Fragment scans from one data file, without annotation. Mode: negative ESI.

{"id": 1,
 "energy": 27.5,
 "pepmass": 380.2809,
 "mass_to_charge": [59.014],
 "int": [100]}

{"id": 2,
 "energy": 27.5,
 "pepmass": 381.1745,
 "mass_to_charge": [116.929,99.926,381.174,115.921],
 "int": [100,59,51,30]}

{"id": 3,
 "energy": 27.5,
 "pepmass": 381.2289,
 "mass_to_charge": [59.014,217.003,174.992,61.988,345.228],
 "int": [100,64,19,8,6]}

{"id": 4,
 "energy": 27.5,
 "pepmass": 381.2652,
 "mass_to_charge": [59.014,217.003],
 "int": [100,10]}

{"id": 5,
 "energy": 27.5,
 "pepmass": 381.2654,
 "mass_to_charge": [59.014,217.003],
 "int": [100,11]}

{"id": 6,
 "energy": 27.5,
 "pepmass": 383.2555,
 "mass_to_charge": [61.988],
 "int": [100]}

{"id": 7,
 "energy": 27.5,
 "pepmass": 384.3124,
 "mass_to_charge": [59.014],
 "int": [100]}

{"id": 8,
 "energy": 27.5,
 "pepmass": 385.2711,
 "mass_to_charge": [61.988],
 "int": [100]}

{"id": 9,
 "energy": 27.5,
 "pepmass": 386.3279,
 "mass_to_charge": [59.014],
 "int": [100]}

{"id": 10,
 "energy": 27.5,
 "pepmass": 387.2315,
 "mass_to_charge": [59.014,92.124,369.659,51.013],
 "int": [100,66,54,40]}

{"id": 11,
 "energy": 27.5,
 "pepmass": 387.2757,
 "mass_to_charge": [59.014],
 "int": [100]}

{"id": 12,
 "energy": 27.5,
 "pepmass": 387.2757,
 "mass_to_charge": [59.014],
 "int": [100]}

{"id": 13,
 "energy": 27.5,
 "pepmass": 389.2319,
 "mass_to_charge": [307.228,59.014,389.231],
 "int": [100,29,23]}

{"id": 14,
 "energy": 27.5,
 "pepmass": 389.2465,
 "mass_to_charge": [59.014,61.988,89.024,209.418,66.696,90.334,61.705,70.283],
 "int": [100,98,62,60,44,42,41,40]}

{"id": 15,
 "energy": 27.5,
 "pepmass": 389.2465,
 "mass_to_charge": [59.014,61.988,89.024,209.418,66.696,90.334,61.705,70.283],
 "int": [100,98,62,60,44,42,41,40]}

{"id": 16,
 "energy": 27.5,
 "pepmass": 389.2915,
 "mass_to_charge": [59.014],
 "int": [100]}

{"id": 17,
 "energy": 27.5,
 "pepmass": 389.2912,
 "mass_to_charge": [59.014],
 "int": [100]}

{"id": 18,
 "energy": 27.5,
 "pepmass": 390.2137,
 "mass_to_charge": [61.988],
 "int": [100]}

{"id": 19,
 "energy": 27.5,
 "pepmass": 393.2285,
 "mass_to_charge": [59.014],
 "int": [100]}

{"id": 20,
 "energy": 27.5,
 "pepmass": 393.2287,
 "mass_to_charge": [59.014],
 "int": [100]}

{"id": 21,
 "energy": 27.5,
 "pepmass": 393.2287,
 "mass_to_charge": [59.014],
 "int": [100]}

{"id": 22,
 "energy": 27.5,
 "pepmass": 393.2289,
 "mass_to_charge": [59.014,333.208],
 "int": [100,6]}

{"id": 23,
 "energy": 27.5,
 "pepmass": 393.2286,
 "mass_to_charge": [59.014,61.988],
 "int": [100,14]}

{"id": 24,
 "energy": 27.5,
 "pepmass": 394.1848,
 "mass_to_charge": [61.988,82.954,394.187],
 "int": [100,10,5]}

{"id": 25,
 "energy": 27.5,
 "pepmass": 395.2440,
 "mass_to_charge": [59.014],
 "int": [100]}

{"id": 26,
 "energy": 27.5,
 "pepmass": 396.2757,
 "mass_to_charge": [61.988,257.490,125.620,131.014,72.088,58.599],
 "int": [100,92,71,70,68,64]}

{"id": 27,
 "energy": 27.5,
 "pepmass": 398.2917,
 "mass_to_charge": [265.404,86.477,80.641,111.799,54.823,289.277,84.848,102.715,109.781,155.801],
 "int": [100,77,75,74,73,72,72,71,70,68]}

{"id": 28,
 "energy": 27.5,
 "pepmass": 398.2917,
 "mass_to_charge": [159.778,279.233,59.014,110.839,100.157,64.429,61.577,54.824,56.551],
 "int": [100,95,83,78,74,69,63,60,60]}

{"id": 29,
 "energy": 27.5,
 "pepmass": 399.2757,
 "mass_to_charge": [59.014],
 "int": [100]}

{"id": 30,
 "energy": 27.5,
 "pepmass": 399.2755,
 "mass_to_charge": [339.233,59.014,163.113,116.929,92.123],
 "int": [100,35,27,16,15]}

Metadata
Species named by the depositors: Manihot esculenta
MS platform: Q Exactive
Study: Reference metabolome of Manihot esculenta, several tissues, redundant spectra removed
